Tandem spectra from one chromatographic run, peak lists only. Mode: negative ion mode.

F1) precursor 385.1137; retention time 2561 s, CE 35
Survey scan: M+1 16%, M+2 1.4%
Big peaks (> 30 %): 249.0537. Mid-size peaks (5–30 %): 136.9252; 267.1016; 268.0443; 269.1271. Small peaks (≤ 5 %): 181.1352; 225.0829; 250.0457; 341.2142.

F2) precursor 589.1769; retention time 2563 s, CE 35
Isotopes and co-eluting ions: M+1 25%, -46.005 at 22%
Big peaks (> 30 %): 414.2833; 431.1731; 432.1969. Mid-size peaks (5–30 %): 173.0508; 174.1538; 301.0989; 403.1956; 413.2838; 415.2808; 433.2566; 449.2972; 450.2809; 515.3034; 543.3088; 545.3693; 547.3581; 571.3351. Small peaks (≤ 5 %): 215.1230; 244.7636; 257.1934; 389.3354; 434.1872; 451.2762; 526.4540; 528.3508; 529.3286; 544.4454; 570.3463.

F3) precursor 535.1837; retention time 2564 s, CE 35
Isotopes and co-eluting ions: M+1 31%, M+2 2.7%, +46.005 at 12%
Big peaks (> 30 %): 329.2720; 491.1946. Small peaks (≤ 5 %): 373.2092; 447.3444; 517.2934.

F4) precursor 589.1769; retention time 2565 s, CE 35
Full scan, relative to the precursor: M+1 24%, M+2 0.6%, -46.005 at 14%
Big peaks (> 30 %): 415.2888; 434.2340; 545.1743; 547.3420; 549.2172; 572.2227; 573.2859; 575.9869. Mid-size peaks (5–30 %): 174.8956; 301.0656; 302.2209; 303.2529; 335.3322; 357.1844; 404.2965; 413.4498; 414.2927; 416.4199; 429.4183; 432.0804; 433.2931; 485.2178; 517.5338; 523.4321; 530.0181; 531.4394; 535.3145; 557.9139.

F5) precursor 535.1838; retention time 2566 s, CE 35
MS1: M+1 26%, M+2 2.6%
Big peaks (> 30 %): 329.3113; 491.2005. Small peaks (≤ 5 %): 200.9970; 326.9025; 360.8798; 365.2214; 373.1163; 447.0294; 475.4153; 487.3738; 517.7742.

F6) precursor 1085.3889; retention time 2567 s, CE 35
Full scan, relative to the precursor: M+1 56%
Big peaks (> 30 %): 550.0751; 567.1436; 647.4852; 929.3268; 1049.6193; 1055.3435; 1067.4009. Mid-size peaks (5–30 %): 369.2872; 727.4564; 778.5055; 803.2572; 879.5754; 904.9441; 1041.3191.

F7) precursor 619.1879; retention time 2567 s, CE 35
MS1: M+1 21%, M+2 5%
Big peaks (> 30 %): 439.2712; 515.0410; 583.3851; 600.2936; 601.3495. Mid-size peaks (5–30 %): 196.0529; 241.1030; 252.9998; 272.2072; 303.3789; 351.0350; 355.3266; 461.3409; 486.2316; 500.2310; 523.4393; 527.8246; 540.2244; 541.0842; 543.1710; 544.3565; 557.1454; 572.0695; 573.1346; 574.2216; 575.1042; 577.3304; 584.5811.

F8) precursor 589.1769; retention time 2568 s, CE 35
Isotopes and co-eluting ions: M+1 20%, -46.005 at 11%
Big peaks (> 30 %): 433.2512; 516.2568; 544.3481. Mid-size peaks (5–30 %): 174.1708; 257.0760; 301.0115; 302.0050; 371.3509; 398.9779; 413.0975; 414.3302; 415.2795; 417.9705; 432.4465; 450.4067; 472.5591; 474.2357; 483.8433; 486.8642; 512.9236; 525.9618; 530.4341; 543.4405; 545.3804; 546.2466; 547.3790; 560.6296; 575.2380.

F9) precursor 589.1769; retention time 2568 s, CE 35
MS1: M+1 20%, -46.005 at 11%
Big peaks (> 30 %): 434.3444; 531.2927; 545.1942; 573.3773. Mid-size peaks (5–30 %): 185.1836; 220.0005; 223.1891; 294.1091; 319.2546; 335.3422; 362.2054; 411.1805; 415.4359; 416.1384; 417.4736; 429.4092; 431.1913; 457.2853; 461.1213; 484.3608; 489.4742; 502.1183; 503.2311; 532.5367; 546.2042; 547.2418; 555.5080; 571.2924.

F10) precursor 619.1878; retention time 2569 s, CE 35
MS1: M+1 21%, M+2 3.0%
Big peaks (> 30 %): 583.2815; 600.3761. Mid-size peaks (5–30 %): 254.1281; 303.3195; 399.2942; 438.9196; 443.3043; 455.0690; 487.3671; 489.7321; 499.3094; 513.8784; 515.0457; 540.3731; 541.2608; 559.3052; 572.3353; 573.1544; 574.4116; 575.2710; 576.1042; 584.3490; 601.4500. Small peaks (≤ 5 %): 253.2108; 312.2612; 321.3776; 355.3574; 413.8062.

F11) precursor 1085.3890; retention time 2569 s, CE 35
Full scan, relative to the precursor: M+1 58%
Big peaks (> 30 %): 891.3271; 905.5808; 923.4072; 1005.3988; 1025.5227. Mid-size peaks (5–30 %): 861.0123; 886.9686; 947.3978.

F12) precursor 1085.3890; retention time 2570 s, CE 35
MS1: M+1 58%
Big peaks (> 30 %): 726.4648; 758.3547; 794.5500; 1068.2537. Mid-size peaks (5–30 %): 373.3459; 552.3557; 599.6824; 914.0146; 957.8722; 970.2690.

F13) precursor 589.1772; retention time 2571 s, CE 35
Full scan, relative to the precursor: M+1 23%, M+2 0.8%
Big peaks (> 30 %): 203.1435; 301.1615; 415.3439; 433.2048; 487.3506; 513.3691; 516.2747; 543.5067; 544.3043. Mid-size peaks (5–30 %): 213.0276; 299.3193; 324.3850; 370.9194; 413.8355; 416.4232; 422.4439; 434.3383; 437.4448; 455.5330; 458.3804; 496.3529; 514.5446; 526.5230; 546.4864; 558.3261; 559.3397; 571.3840; 574.3625.

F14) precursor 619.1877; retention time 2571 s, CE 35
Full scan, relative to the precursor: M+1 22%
Big peaks (> 30 %): 540.2292; 541.4263; 583.3445; 584.3854; 600.2825. Mid-size peaks (5–30 %): 241.2303; 253.2111; 283.2421; 303.3277; 439.2915; 497.1816; 500.1061; 513.4481; 515.2419; 523.1362; 527.1595; 528.2853; 544.3163; 555.0079; 558.3332; 573.1201; 575.2064; 600.9139; 601.5427; 602.5118. Small peaks (≤ 5 %): 410.2512; 411.2088; 514.1541.

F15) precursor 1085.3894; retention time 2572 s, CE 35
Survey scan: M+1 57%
Big peaks (> 30 %): 360.2908; 727.5470; 1049.6576; 1067.4413. Mid-size peaks (5–30 %): 347.3337; 713.0524; 719.0818; 725.2491; 741.5514; 923.2231; 1023.1702; 1055.4976.

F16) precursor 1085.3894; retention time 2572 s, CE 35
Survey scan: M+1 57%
Big peaks (> 30 %): 505.1141; 601.1798; 665.4310; 906.1727; 963.4192; 1055.6608; 1068.5161. Mid-size peaks (5–30 %): 443.7166; 728.3967.

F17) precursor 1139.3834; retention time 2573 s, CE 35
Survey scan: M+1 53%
Big peaks (> 30 %): 977.1832; 992.6820; 1094.5090. Mid-size peaks (5–30 %): 511.4107; 787.0892; 963.8170.

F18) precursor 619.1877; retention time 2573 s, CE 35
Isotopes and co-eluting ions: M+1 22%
Big peaks (> 30 %): 584.3841; 601.3130. Mid-size peaks (5–30 %): 347.3060; 439.2938; 498.5833; 515.4462; 541.2563; 542.4488; 558.6096; 574.2371; 575.2934; 576.2064; 585.4214; 602.2431. Small peaks (≤ 5 %): 342.3501; 359.8145; 429.2744; 444.3510; 458.5249; 484.1652; 514.1307; 533.4600; 544.2109; 573.3154; 577.6518; 578.3389; 590.6794; 610.2799.

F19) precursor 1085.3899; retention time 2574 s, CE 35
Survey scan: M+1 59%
Big peaks (> 30 %): 618.1678; 726.0237; 1068.0234. Mid-size peaks (5–30 %): 564.1038; 904.3618; 923.4532; 924.8307; 1068.8087.

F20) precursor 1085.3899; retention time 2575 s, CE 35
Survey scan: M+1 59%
Big peaks (> 30 %): 891.3419. Mid-size peaks (5–30 %): 389.1365; 557.3390; 613.4435; 715.2499; 731.3058; 739.2769; 1001.5042; 1069.1421. Small peaks (≤ 5 %): 420.8622; 553.2041; 555.4585; 595.1199; 637.1363; 681.7749; 697.6241; 851.6377; 958.8734.

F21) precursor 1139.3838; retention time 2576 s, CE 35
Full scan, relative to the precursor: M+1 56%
Big peaks (> 30 %): 355.2263; 617.9812; 726.5291; 1121.2241.

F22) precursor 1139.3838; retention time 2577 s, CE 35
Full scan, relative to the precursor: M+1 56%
Big peaks (> 30 %): 751.3750; 1096.3198. Mid-size peaks (5–30 %): 409.1104; 506.8524; 522.0824; 1039.7637; 1116.7299; 1122.7517; 1125.7334.

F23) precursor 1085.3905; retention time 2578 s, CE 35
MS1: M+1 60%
Big peaks (> 30 %): 891.2997. Mid-size peaks (5–30 %): 383.1271; 563.1702; 607.3688; 637.1655; 697.5477; 715.6188; 729.3950; 865.7142; 1039.1964; 1057.2781; 1064.8492; 1068.9930. Small peaks (≤ 5 %): 421.4575; 503.1506; 925.2843; 932.6367.

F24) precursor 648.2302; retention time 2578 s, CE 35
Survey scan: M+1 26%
Big peaks (> 30 %): 310.8976; 384.4401; 433.1951; 499.5629; 574.3760; 630.4985; 632.9760. Mid-size peaks (5–30 %): 502.5101; 558.5150; 562.1721; 612.2853.

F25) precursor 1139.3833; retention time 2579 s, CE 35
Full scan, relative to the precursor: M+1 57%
Big peaks (> 30 %): 602.9772; 645.2607; 736.3442; 770.1888; 960.3184.

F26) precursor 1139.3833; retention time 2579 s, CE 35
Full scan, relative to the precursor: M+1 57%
Big peaks (> 30 %): 880.4822; 1031.2234; 1052.2925; 1054.7650; 1097.3093; 1118.4574; 1123.5392. Mid-size peaks (5–30 %): 520.9759; 1079.3560; 1081.4807.

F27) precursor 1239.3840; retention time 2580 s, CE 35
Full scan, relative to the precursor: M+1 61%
Big peaks (> 30 %): 574.1165; 1221.1248. Mid-size peaks (5–30 %): 1197.1552.

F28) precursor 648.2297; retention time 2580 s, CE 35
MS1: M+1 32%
Big peaks (> 30 %): 289.2905; 340.9442; 472.1428; 503.3066; 527.2990; 549.1631; 560.5353; 562.2212; 572.5679; 604.2903; 618.6680; 630.5128. Mid-size peaks (5–30 %): 386.2600; 550.1584.

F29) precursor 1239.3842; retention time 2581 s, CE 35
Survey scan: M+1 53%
Big peaks (> 30 %): 1003.7771; 1059.2478; 1191.2665; 1194.2480; 1220.5076; 1221.4177.

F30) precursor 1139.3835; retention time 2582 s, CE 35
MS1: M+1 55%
Big peaks (> 30 %): 947.8240; 979.4515; 1042.0376. Mid-size peaks (5–30 %): 378.2102; 407.8393; 682.4575; 873.2219; 960.5762; 965.7050; 1054.5406; 1123.1992. Small peaks (≤ 5 %): 627.9464.

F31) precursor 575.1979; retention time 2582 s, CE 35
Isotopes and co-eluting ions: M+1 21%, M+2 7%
Big peaks (> 30 %): 378.1506; 413.4062; 513.3679; 560.2147. Mid-size peaks (5–30 %): 178.9772; 209.2574; 281.2007; 328.1370; 359.2348; 364.3302; 379.3558; 389.0342; 399.3854; 415.3550; 433.3967; 443.2877; 457.2933; 478.2974; 488.8293; 515.3777; 531.2238; 533.1926; 539.1625; 546.1976; 556.3096; 557.4053. Small peaks (≤ 5 %): 299.0712; 451.2018.

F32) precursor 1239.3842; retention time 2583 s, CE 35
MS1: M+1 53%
Big peaks (> 30 %): 620.3078; 735.8464; 948.6943; 1222.4415. Mid-size peaks (5–30 %): 1154.1024.

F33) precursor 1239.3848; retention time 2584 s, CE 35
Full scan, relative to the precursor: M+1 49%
Big peaks (> 30 %): 545.4197; 993.7263; 1209.7568; 1214.1136. Mid-size peaks (5–30 %): 619.3793; 639.0936; 719.0881; 852.5049; 1059.6190; 1063.2704; 1160.5262.

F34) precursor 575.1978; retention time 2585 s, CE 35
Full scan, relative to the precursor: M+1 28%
Big peaks (> 30 %): 227.2451; 337.3210; 377.2395; 378.2341; 399.2710; 413.1746; 515.1885; 531.2829. Mid-size peaks (5–30 %): 285.2581; 293.1502; 298.0654; 325.1005; 359.2624; 371.3521; 413.8325; 439.1077; 446.1307; 453.3187; 467.0948; 472.9501; 485.3532; 501.4497; 526.4678; 527.3913; 545.6340; 557.3375; 558.5629; 560.3174.

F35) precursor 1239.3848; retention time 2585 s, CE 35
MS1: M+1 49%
Big peaks (> 30 %): 413.3884; 619.0414; 825.1873; 992.4307; 1153.3002; 1195.8217; 1221.2659. Mid-size peaks (5–30 %): 1001.5103; 1077.4315.

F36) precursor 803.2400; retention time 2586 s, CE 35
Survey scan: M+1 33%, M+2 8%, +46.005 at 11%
Big peaks (> 30 %): 413.2031; 607.2143. Mid-size peaks (5–30 %): 341.2099; 389.0977; 431.2756; 621.3217. Small peaks (≤ 5 %): 250.0840; 371.1066; 457.2892; 469.2122; 489.2476; 605.1597; 661.2966; 755.2386; 758.3522; 784.3716; 785.2493.

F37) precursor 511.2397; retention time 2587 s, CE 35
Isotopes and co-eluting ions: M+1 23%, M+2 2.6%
Big peaks (> 30 %): 465.3565; 467.3251. Mid-size peaks (5–30 %): 349.2960; 431.2166; 493.1940. Small peaks (≤ 5 %): 174.9942; 183.1254; 202.1403; 212.9875; 331.0408; 335.2851; 417.1226; 425.4412; 475.1168; 495.1893.

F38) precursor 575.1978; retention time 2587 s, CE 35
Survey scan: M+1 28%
Big peaks (> 30 %): 413.3179; 529.9598; 531.3214; 539.3040; 557.5206. Mid-size peaks (5–30 %): 209.0259; 233.1967; 235.1042; 240.9494; 269.1766; 277.1851; 291.2873; 401.4052; 407.3304; 423.4179; 433.5148; 447.1204; 449.3289; 451.3425; 455.0958; 472.3178; 473.3402; 488.8537; 499.2459; 515.4512; 519.1394; 556.9179; 560.4393.

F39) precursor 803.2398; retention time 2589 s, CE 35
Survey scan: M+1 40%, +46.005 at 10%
Big peaks (> 30 %): 413.1973; 607.2039. Mid-size peaks (5–30 %): 341.2280; 389.1193; 431.2382; 785.2670. Small peaks (≤ 5 %): 371.1002; 375.3170; 605.1988; 621.2077; 661.1837; 755.3456; 758.2499; 784.1796.

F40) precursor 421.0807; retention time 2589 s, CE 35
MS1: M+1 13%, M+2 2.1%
Big peaks (> 30 %): 240.9740.

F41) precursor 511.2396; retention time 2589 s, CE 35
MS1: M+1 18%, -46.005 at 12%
Big peaks (> 30 %): 465.2745; 467.2681. Mid-size peaks (5–30 %): 213.1098; 355.0603; 431.1592. Small peaks (≤ 5 %): 182.9590; 185.0452; 193.0626; 201.9143; 227.1133; 343.0457; 349.3134; 393.4561; 411.3595; 421.3030; 425.2797; 435.2501; 468.1874; 469.2885; 475.4102; 493.3483.

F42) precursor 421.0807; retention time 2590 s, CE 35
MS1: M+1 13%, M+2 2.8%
Big peaks (> 30 %): 241.0270.

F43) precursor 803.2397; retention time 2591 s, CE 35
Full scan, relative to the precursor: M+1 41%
Big peaks (> 30 %): 413.2950; 607.2080. Mid-size peaks (5–30 %): 341.1606; 389.1288; 431.1487. Small peaks (≤ 5 %): 371.2499; 375.2898; 621.2393; 661.1658; 755.1366; 758.5477; 759.3471; 784.6103; 785.2980.

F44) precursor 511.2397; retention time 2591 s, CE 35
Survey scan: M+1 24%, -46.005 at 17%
Big peaks (> 30 %): 465.4094; 467.2597. Mid-size peaks (5–30 %): 431.2336; 464.7268. Small peaks (≤ 5 %): 184.0077; 213.0663; 227.0357; 349.2637; 355.2382; 417.3793; 425.2755; 469.2776; 493.4567.

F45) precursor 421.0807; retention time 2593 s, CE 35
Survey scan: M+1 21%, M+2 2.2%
Big peaks (> 30 %): 241.0000.

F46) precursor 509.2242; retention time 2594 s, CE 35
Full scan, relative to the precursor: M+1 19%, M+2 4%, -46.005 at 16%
Big peaks (> 30 %): 463.2704. Small peaks (≤ 5 %): 465.1353; 473.3380; 491.3913.

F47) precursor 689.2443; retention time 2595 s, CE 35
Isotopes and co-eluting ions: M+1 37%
Big peaks (> 30 %): 311.1046. Mid-size peaks (5–30 %): 363.1966; 377.2590. Small peaks (≤ 5 %): 229.1591; 243.0728; 296.1413; 507.4172; 527.4503; 643.1580; 645.1066; 670.2182.

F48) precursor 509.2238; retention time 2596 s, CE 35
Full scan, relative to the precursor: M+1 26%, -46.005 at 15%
Big peaks (> 30 %): 463.3179. Small peaks (≤ 5 %): 473.2427; 491.2744.

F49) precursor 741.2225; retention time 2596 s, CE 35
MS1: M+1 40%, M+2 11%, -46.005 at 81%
Big peaks (> 30 %): 545.3278; 565.4154; 695.2733; 696.6898; 697.3810. Mid-size peaks (5–30 %): 306.2611; 367.3065; 417.3952; 432.4471; 445.3244; 488.8719; 491.7943; 515.3284; 517.3262; 564.2227; 585.4108; 640.1121; 653.3594; 663.2529; 667.4439; 669.5327; 678.7931; 681.4498; 689.3725; 705.3816; 719.0381; 722.5278; 723.4704.

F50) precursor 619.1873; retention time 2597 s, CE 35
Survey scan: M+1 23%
Big peaks (> 30 %): 584.3442; 601.3335. Mid-size peaks (5–30 %): 541.4114; 542.4176; 576.2162; 585.4667; 602.3653. Small peaks (≤ 5 %): 292.8579; 330.1782; 344.1934; 413.8988; 429.4560; 439.2626; 443.2180; 444.4341; 446.0600; 478.3401; 481.9666; 487.3297; 497.3308; 501.1916; 532.3804; 533.4343; 540.1836; 566.3510; 573.4718; 574.3577; 574.9906.

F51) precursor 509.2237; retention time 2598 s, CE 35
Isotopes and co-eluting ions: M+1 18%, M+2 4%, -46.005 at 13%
Big peaks (> 30 %): 463.3442. Mid-size peaks (5–30 %): 473.2647. Small peaks (≤ 5 %): 311.1177; 465.2258; 491.4236.

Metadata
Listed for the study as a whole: Petroselinum crispum, blank sample
Acquired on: LTQ-FT (Thermo Fisher Scientific)
Run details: organism: Petroselinum crispum; tissue: root; treatment: cultivation shelf grown; cultivar: Paramount
Dataset: LC-MS analysis of parsley
